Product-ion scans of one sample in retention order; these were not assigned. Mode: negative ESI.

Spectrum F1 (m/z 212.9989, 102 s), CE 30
68.9946 (7%),
91.9484 (4%),
106.9770 (3%),
112.9845 (30%),
118.9232 (12%),
128.0092 (100%),
168.9886 (34%),
176.9480 (5%),
180.9066 (10%)

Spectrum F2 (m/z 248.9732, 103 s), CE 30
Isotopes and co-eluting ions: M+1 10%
112.9844 (1%),
248.9731 (100%)

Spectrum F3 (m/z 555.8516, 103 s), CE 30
61.9873 (100%),
65.0280 (51%),
67.0904 (53%),
80.9026 (51%),
99.0190 (64%),
110.0031 (58%),
112.1077 (54%),
137.1794 (60%),
142.1892 (57%),
242.7879 (55%),
335.7096 (72%),
355.7915 (58%),
444.3585 (61%)

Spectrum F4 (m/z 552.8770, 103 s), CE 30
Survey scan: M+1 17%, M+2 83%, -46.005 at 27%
59.0049 (81%),
104.8827 (91%),
137.9604 (99%),
201.2263 (100%),
207.9840 (93%),
223.1338 (95%),
248.8058 (100%)

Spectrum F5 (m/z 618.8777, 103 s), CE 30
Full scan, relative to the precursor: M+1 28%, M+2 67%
72.9066 (18%),
100.9325 (27%),
115.9196 (59%),
158.9746 (46%),
182.0202 (17%),
210.0537 (18%),
210.0866 (100%),
210.1057 (83%),
210.1231 (20%),
225.8329 (19%),
265.7937 (19%),
289.9962 (17%),
371.1926 (19%),
389.3077 (19%)

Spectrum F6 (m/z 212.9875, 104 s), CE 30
68.0729 (3%),
112.9845 (30%),
118.9231 (11%),
128.0092 (100%),
168.9888 (35%),
169.1236 (5%),
176.9484 (4%),
180.9065 (11%),
183.9016 (4%)

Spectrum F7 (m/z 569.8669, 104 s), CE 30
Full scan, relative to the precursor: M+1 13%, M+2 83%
61.9872 (100%),
76.8906 (18%),
98.1076 (18%),
108.0590 (18%),
122.8492 (17%),
192.1149 (19%),
200.0450 (23%),
261.1657 (20%),
306.8879 (20%),
376.8098 (21%),
512.6838 (20%)

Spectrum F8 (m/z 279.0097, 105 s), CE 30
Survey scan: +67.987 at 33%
69.1022 (6%),
128.0092 (93%),
210.1155 (17%),
210.1248 (100%),
210.1372 (15%),
232.9244 (9%),
261.0486 (7%)

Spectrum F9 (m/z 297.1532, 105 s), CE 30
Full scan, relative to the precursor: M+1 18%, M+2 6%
83.0899 (2%),
105.8485 (2%),
232.9251 (2%),
297.1530 (100%)

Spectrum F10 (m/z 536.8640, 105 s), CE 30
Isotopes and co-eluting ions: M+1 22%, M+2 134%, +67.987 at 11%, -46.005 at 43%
59.0732 (82%),
207.8268 (93%),
208.8319 (100%),
447.2886 (100%)

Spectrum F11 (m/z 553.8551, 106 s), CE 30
61.9872 (100%),
64.0618 (54%),
137.9748 (52%),
193.0924 (55%),
201.1499 (53%),
206.1352 (52%),
277.0763 (66%),
351.0450 (62%),
370.0412 (69%)

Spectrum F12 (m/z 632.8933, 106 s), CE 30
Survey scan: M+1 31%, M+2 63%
75.9179 (46%),
100.9325 (50%),
115.9197 (100%),
130.1671 (46%),
162.0585 (69%),
187.0293 (49%),
304.7092 (53%),
384.0246 (53%),
434.2516 (53%),
438.1747 (51%)

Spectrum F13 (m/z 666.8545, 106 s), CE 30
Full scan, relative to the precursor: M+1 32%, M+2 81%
100.9325 (94%),
115.9197 (100%),
130.9251 (21%),
158.9749 (76%),
279.9030 (24%),
623.5507 (26%)

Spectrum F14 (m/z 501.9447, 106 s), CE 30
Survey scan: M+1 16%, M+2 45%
61.9872 (18%),
100.0380 (17%),
128.9884 (20%),
213.8283 (100%),
250.2369 (17%),
254.2569 (16%),
337.6796 (17%),
491.7855 (19%)

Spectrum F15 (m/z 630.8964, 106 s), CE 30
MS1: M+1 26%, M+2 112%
71.0126 (10%),
85.1148 (9%),
89.0506 (9%),
100.9326 (10%),
105.9511 (9%),
115.9195 (23%),
143.0082 (9%),
158.9749 (11%),
192.8092 (10%),
210.2066 (100%),
210.2190 (30%),
221.7788 (9%),
236.8143 (10%),
269.0757 (9%),
301.9268 (9%),
347.7662 (9%),
370.7784 (9%),
435.3082 (9%),
603.9808 (10%)

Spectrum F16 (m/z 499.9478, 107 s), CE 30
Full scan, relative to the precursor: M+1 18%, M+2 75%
61.9873 (100%),
69.9494 (52%),
75.0931 (55%),
103.0797 (65%),
207.2141 (64%),
236.0980 (55%),
247.8305 (52%),
262.9619 (62%),
338.9435 (70%),
419.4690 (58%),
475.2255 (63%)

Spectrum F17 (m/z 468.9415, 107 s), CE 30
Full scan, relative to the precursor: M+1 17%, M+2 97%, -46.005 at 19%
58.9433 (86%),
71.0165 (100%),
121.9566 (87%),
178.9139 (86%),
202.0271 (83%),
283.7271 (85%),
419.4643 (91%),
440.2051 (82%)

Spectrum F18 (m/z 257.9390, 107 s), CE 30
60.0179 (4%),
94.8877 (4%),
128.0094 (6%),
151.9662 (5%),
240.9949 (4%),
257.9390 (100%)

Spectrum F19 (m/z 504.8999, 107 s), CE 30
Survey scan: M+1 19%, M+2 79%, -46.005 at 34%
57.9990 (89%),
152.8825 (92%),
164.0460 (100%),
199.2476 (89%),
293.9934 (87%),
437.9032 (88%)

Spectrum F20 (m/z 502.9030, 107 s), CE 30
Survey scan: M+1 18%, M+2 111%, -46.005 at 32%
83.9086 (82%),
110.8975 (92%),
165.8648 (70%),
166.9230 (90%),
381.0158 (78%),
392.4456 (82%),
492.2032 (100%)

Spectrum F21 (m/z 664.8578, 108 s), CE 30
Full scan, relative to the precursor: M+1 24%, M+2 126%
90.9227 (32%),
100.9325 (100%),
104.9591 (36%),
115.9196 (72%),
120.1470 (35%),
133.0308 (37%),
142.1074 (36%),
353.1472 (33%),
409.3004 (39%),
553.5308 (39%)

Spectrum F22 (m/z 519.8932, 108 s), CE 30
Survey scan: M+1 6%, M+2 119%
61.9873 (100%),
70.8841 (24%),
102.1290 (23%),
153.9478 (23%),
158.9466 (27%),
167.0955 (26%),
196.0451 (22%),
353.9879 (30%),
432.4027 (30%),
444.7033 (25%),
480.2755 (24%)

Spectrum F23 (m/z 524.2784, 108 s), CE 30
61.9873 (49%),
124.0442 (20%),
199.8224 (19%),
213.2261 (100%),
213.2392 (37%),
266.0588 (18%),
312.7364 (19%),
519.9413 (18%)

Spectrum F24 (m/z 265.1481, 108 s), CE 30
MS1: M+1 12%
53.9669 (10%),
58.9646 (10%),
96.9590 (12%),
142.8506 (11%),
229.8771 (10%),
251.0856 (9%),
265.1479 (100%)

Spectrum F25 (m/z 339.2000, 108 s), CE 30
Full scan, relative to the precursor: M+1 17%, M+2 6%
60.0129 (3%),
102.1021 (3%),
136.0514 (3%),
161.9820 (4%),
162.8091 (4%),
163.1027 (3%),
210.1783 (4%),
210.1945 (31%),
210.2058 (30%),
210.2228 (5%),
211.9820 (6%),
212.0051 (6%),
326.7394 (3%),
339.1999 (100%)

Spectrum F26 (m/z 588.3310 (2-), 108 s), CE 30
81.5779 (12%),
83.8379 (14%),
100.7210 (16%),
107.9860 (12%),
110.8314 (12%),
126.3466 (12%),
135.4145 (15%),
152.4607 (13%),
153.3496 (12%),
165.1995 (12%),
192.4970 (12%),
209.3775 (15%),
214.4213 (40%),
214.4332 (21%),
218.5463 (15%),
259.2438 (14%),
299.2919 (15%),
302.6035 (20%),
303.2332 (100%),
485.8724 (14%),
754.2559 (15%)

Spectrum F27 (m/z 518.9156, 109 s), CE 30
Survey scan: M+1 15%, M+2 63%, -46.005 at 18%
151.0664 (84%),
289.9493 (90%),
319.9454 (90%),
463.4405 (100%)

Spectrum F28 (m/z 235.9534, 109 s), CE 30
61.9873 (100%),
87.9240 (8%),
108.8857 (7%),
136.1810 (8%),
151.1850 (8%),
162.0244 (9%),
212.2595 (8%)

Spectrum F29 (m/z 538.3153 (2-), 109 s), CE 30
77.7240 (14%),
81.9903 (14%),
120.6407 (15%),
142.4518 (13%),
143.6937 (15%),
165.8854 (14%),
172.0189 (15%),
214.4298 (67%),
228.2558 (13%),
253.2172 (100%),
267.8320 (14%),
274.5977 (14%),
302.5947 (27%),
373.0257 (14%),
385.9084 (14%),
395.2428 (15%),
478.2940 (48%)

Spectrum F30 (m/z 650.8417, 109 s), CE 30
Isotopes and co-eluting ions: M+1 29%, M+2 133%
65.8877 (34%),
100.9325 (69%),
115.9196 (100%),
158.9745 (83%),
261.7578 (32%),
265.8836 (37%),
285.1006 (36%),
610.2026 (35%)

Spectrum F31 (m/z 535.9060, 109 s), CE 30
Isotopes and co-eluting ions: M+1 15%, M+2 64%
61.9872 (100%),
66.0422 (26%),
90.9163 (21%),
141.9693 (22%),
162.9332 (25%),
210.2648 (88%),
215.8096 (24%),
249.9783 (22%),
280.1918 (22%),
363.9114 (24%),
385.9407 (26%),
419.1514 (32%),
427.0162 (32%),
461.2712 (25%),
505.4663 (25%)

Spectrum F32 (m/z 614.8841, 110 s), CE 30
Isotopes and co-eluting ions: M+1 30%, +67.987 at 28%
151.0286 (74%),
158.1956 (81%),
274.8705 (87%),
485.1658 (75%),
541.1404 (100%),
603.8666 (78%),
604.5222 (80%)

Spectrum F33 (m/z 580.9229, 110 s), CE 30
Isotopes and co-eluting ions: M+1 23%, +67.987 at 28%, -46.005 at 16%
66.0490 (27%),
91.9513 (30%),
104.1306 (28%),
147.1107 (30%),
210.1739 (31%),
210.1963 (100%),
210.2164 (97%),
230.8970 (36%),
238.7315 (32%),
293.8060 (31%),
384.9486 (32%)

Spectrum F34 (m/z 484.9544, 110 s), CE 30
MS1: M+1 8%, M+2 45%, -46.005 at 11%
61.0713 (10%),
152.9609 (8%),
210.1886 (24%),
210.1995 (100%),
210.2110 (36%),
266.8533 (9%),
313.2926 (9%)

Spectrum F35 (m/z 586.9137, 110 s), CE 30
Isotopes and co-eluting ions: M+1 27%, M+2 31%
82.0910 (77%),
92.0007 (100%),
103.9642 (87%),
173.2134 (87%),
220.0932 (82%),
397.0636 (90%),
407.9695 (93%),
451.8536 (96%)

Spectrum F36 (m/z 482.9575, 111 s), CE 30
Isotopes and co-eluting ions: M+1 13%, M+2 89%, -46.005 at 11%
76.9963 (26%),
213.0720 (100%),
213.0843 (52%),
216.0816 (27%),
242.1284 (29%),
301.9714 (26%),
384.9869 (24%),
422.0451 (30%),
472.7403 (26%)

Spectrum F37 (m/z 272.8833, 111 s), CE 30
54.0554 (10%),
116.9275 (100%),
127.1272 (11%),
162.0099 (14%),
178.0175 (15%),
190.7810 (11%),
223.0603 (12%),
240.8686 (16%),
255.8222 (12%),
272.8828 (30%)

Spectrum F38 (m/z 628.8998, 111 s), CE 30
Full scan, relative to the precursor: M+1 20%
60.0236 (22%),
62.9189 (23%),
104.0891 (23%),
160.0295 (23%),
161.9870 (24%),
167.0049 (23%),
210.0654 (93%),
210.0858 (100%),
210.1063 (30%),
431.7799 (24%),
463.3416 (26%),
616.3500 (32%)

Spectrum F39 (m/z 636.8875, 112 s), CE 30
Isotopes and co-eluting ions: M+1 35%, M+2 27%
100.9327 (56%),
115.9196 (100%),
257.9353 (44%),
293.8034 (49%),
323.3553 (44%),
472.4301 (46%),
510.4624 (53%),
565.4835 (53%),
587.2219 (47%)

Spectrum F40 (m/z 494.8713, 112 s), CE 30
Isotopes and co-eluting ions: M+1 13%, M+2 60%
100.9026 (68%),
107.0114 (67%),
116.1414 (85%),
121.9239 (69%),
143.0402 (78%),
195.2346 (75%),
216.0758 (75%),
273.2684 (73%),
282.8339 (73%),
385.9592 (100%),
431.9296 (80%),
488.0724 (77%)

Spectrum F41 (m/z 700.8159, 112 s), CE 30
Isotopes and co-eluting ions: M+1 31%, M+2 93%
100.9324 (8%),
115.9196 (20%),
155.8466 (7%),
158.9746 (10%),
175.9351 (6%),
182.0437 (8%),
210.0856 (14%),
210.0950 (100%),
210.1081 (21%),
267.7402 (9%),
303.0317 (7%),
436.7439 (8%),
472.5229 (8%),
503.4651 (7%),
622.5012 (8%),
644.5197 (8%),
672.9766 (8%),
683.7600 (8%)

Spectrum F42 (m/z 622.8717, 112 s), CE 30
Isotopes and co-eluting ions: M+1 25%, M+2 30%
94.1007 (6%),
100.9324 (7%),
121.8493 (6%),
128.9006 (6%),
144.8811 (6%),
157.9248 (6%),
161.9566 (7%),
198.2341 (7%),
210.2643 (100%),
242.9234 (8%),
264.8565 (7%),
296.1733 (7%),
549.7870 (8%)

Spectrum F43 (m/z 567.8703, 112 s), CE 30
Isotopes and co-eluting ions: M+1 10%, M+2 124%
61.9871 (14%),
72.9971 (7%),
99.0714 (7%),
111.8555 (8%),
119.8391 (7%),
127.0825 (7%),
198.9973 (7%),
210.1476 (20%),
210.1605 (100%),
298.0081 (8%)

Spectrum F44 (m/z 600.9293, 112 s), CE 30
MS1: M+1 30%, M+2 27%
295.9270 (77%),
300.0775 (90%),
304.3329 (80%),
307.2550 (100%),
598.1668 (91%)

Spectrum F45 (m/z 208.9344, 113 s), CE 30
61.9806 (91%),
96.0368 (83%),
124.0143 (100%),
167.0649 (98%)

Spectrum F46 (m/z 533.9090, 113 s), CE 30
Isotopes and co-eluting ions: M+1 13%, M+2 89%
61.9873 (100%),
73.9961 (41%),
87.0128 (39%),
153.9610 (47%),
168.2197 (40%),
197.1073 (45%),
290.3074 (43%),
311.2254 (52%),
373.8123 (48%)

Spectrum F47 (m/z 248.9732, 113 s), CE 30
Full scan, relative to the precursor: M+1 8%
112.9845 (1%),
248.9730 (100%)

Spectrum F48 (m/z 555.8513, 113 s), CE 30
61.9873 (100%),
77.0214 (61%),
79.0913 (59%),
111.9034 (63%),
131.9248 (58%),
154.0689 (74%),
180.1465 (68%),
236.1394 (73%),
238.0840 (89%),
486.7770 (70%)

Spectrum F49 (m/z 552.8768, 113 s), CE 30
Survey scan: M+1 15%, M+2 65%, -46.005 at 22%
157.0368 (82%),
344.7185 (100%),
535.6718 (76%),
545.4539 (77%)

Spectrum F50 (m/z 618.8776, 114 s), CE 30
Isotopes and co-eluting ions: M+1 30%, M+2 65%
100.9326 (50%),
105.0076 (16%),
115.9198 (67%),
155.0729 (17%),
157.9981 (15%),
158.9748 (45%),
210.0811 (54%),
210.1006 (100%),
210.1188 (22%),
217.1529 (21%),
375.9718 (17%)

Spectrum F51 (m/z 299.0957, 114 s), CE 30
59.9997 (22%),
99.9250 (24%),
116.9276 (76%),
145.0574 (22%),
217.0932 (24%),
299.0961 (100%)

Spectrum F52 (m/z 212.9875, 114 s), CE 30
55.0325 (5%),
61.9872 (4%),
68.9947 (7%),
80.0634 (4%),
112.9846 (41%),
118.9233 (16%),
128.0092 (100%),
168.9887 (46%),
176.9490 (8%),
180.9065 (18%),
185.9447 (4%)

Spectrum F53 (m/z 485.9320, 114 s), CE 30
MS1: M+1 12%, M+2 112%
61.9872 (21%),
67.9311 (6%),
74.9818 (7%),
91.0355 (6%),
99.0639 (6%),
136.8230 (7%),
210.2554 (100%),
407.8156 (8%)

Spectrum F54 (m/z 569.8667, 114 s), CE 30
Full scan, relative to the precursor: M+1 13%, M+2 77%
61.9873 (100%),
121.0894 (28%),
161.9884 (28%),
326.8353 (27%),
405.4538 (31%)

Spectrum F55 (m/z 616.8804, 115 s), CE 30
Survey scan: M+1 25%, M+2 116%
73.0305 (19%),
100.9325 (49%),
115.9199 (72%),
158.9745 (29%),
190.1676 (22%),
196.9176 (19%),
210.0945 (100%),
210.1146 (88%),
244.0721 (22%),
319.3812 (21%),
418.8050 (25%),
434.9342 (21%)

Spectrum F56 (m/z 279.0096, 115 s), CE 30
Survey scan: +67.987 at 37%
71.0472 (6%),
111.8780 (7%),
128.0092 (100%),
202.7790 (8%),
232.9250 (13%)

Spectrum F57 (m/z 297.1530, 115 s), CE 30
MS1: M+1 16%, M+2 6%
87.0708 (4%),
220.1425 (3%),
297.1529 (100%)

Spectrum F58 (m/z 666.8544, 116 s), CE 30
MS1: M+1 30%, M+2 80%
100.9325 (53%),
115.9197 (100%),
117.8757 (17%),
158.9745 (72%),
174.7855 (18%),
282.9695 (21%),
321.8242 (21%),
600.8125 (22%)

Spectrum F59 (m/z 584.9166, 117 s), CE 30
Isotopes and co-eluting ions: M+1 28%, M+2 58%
100.9326 (15%),
115.9197 (22%),
148.1600 (8%),
151.9990 (7%),
158.9746 (10%),
210.2112 (100%),
362.1577 (8%),
381.3354 (9%)

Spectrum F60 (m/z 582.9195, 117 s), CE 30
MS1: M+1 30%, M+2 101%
75.0729 (50%),
97.8587 (46%),
100.9327 (100%),
123.1062 (47%),
144.0344 (51%),
217.8770 (49%),
230.1428 (56%),
267.0563 (53%),
350.2546 (54%),
369.6848 (53%),
401.1039 (50%),
543.5787 (53%)

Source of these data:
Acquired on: Thermo Q Exactive HF-X Orbitrap
Preparation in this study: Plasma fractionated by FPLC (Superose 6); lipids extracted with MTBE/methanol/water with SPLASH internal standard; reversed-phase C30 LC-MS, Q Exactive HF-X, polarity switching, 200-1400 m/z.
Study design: Lipidomics of plasma lipoprotein fractions separated by size exclusion chromatography from transgenic mice carrying human PNPLA3 I148M or wild-type PNPLA3. The aim is to compare triglyceride abundance across VLDL fractions to assess VLDL secretion differences.
Method: reversed phase C30, polarity switching
Run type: pooled QC
This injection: material: Blood (plasma); sample source: Plasma VLDL Fraction
Title: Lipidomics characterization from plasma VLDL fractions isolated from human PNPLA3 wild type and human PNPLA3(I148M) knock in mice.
